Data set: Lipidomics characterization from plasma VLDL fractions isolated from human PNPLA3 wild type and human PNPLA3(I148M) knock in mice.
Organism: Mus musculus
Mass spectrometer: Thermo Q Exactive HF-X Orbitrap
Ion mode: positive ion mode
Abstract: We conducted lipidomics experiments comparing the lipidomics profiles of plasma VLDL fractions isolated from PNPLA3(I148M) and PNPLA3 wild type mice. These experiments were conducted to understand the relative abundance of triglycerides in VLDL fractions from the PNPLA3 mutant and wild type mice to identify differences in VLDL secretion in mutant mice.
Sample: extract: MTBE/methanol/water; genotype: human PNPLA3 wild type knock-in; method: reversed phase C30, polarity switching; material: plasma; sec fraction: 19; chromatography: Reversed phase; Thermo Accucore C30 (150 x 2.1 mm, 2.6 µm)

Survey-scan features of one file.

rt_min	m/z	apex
11.41	494.5658	3.9e6
11.47	806.5696	1.4e6
11.71	782.5699	1.6e6
12.04	667.6137	1.2e7
12.04	731.6880	1.6e6
12.05	686.6277	2.8e7
12.10	756.5541	1.3e6
12.10	744.6716	1.3e6
12.16	685.6245	5.6e7
12.16	669.6204	1.4e6
12.23	707.6063	3.6e7
12.23	687.6350	1.6e7
12.23	666.6590	7.8e6
12.23	702.6514	5.6e6
12.23	730.6849	3.0e6
12.29	688.6400	6.0e6
12.29	667.6606	1.9e6
12.30	774.6914	3.5e6
12.30	743.6778	1.4e6
12.30	770.6898	1.3e6
12.32	806.5699	4.4e7
12.39	773.6881	6.7e6
12.39	808.5764	6.6e6
12.41	665.6557	1.7e7
12.41	703.5757	8.5e6
12.41	832.5855	6.7e6
12.41	828.5514	1.5e6
12.45	267.1062	6.4e6
12.45	225.0957	2.8e6
12.45	651.5667	2.8e6
12.45	477.4781	1.7e6
12.45	647.6463	1.2e6
12.45	834.5904	1.2e6
12.47	663.4541	2.9e7
12.47	680.4807	1.1e7
12.47	376.3953	1.1e7
12.47	760.6291	8.6e6
12.47	253.0906	6.4e6
12.47	665.5814	5.4e6
12.47	723.5125	5.2e6
12.47	521.5044	4.5e6
12.47	549.5361	3.1e6
12.47	780.6350	1.2e6
12.47	859.7617	1.2e6
12.48	738.6473	2.1e8
12.48	737.6413	8.7e6
12.48	239.1113	5.4e6
12.52	745.6970	1.6e6
12.54	570.5473	6.3e7
12.54	759.5876	3.2e7
12.54	742.5609	8.2e6
12.54	764.5434	4.8e6
12.54	369.3514	4.7e6
12.54	729.6616	4.3e6
12.54	569.5411	4.1e6
12.54	745.6564	2.6e6
12.54	708.5124	2.5e6
12.54	789.6827	1.7e6
12.55	751.5178	1.5e7
12.55	747.5229	3.9e6
12.55	707.4918	3.3e6
12.55	830.6250	2.6e6
12.55	837.5914	2.2e6
12.55	758.5815	2.1e6
12.55	687.4425	1.3e6
12.58	732.5531	1.4e6
12.61	685.4358	1.0e7
12.61	726.4626	3.0e6
12.65	764.5219	1.2e6
12.74	782.5698	5.7e7
12.74	804.5513	1.7e6
12.80	808.5853	8.2e6
12.98	758.5699	1.1e8
12.98	780.5516	2.9e6
12.98	748.5218	2.7e6
13.03	801.4950	1.4e6
13.05	522.5975	1.2e7
13.05	784.5852	8.3e6
13.31	801.7199	1.2e6
13.33	713.6557	4.3e6
13.34	1506.2206	3.4e6
13.34	764.6017	1.3e6
13.34	772.5851	1.3e6
13.35	753.6138	6.1e8
13.35	752.6080	4.0e7
13.35	775.5951	2.6e7
13.35	774.5902	1.7e6
13.35	693.6870	1.5e6
13.37	714.6590	2.3e6
13.37	789.6829	2.2e6
13.37	751.5992	1.4e6
13.38	745.6570	2.4e6
13.40	784.5853	6.4e6
13.40	729.6609	1.7e6
13.41	721.5863	1.3e6
13.43	723.6017	1.7e7
13.43	735.6377	5.4e6
13.65	715.6673	1.5e6
13.66	711.5668	8.0e6
13.75	684.2033	3.1e6
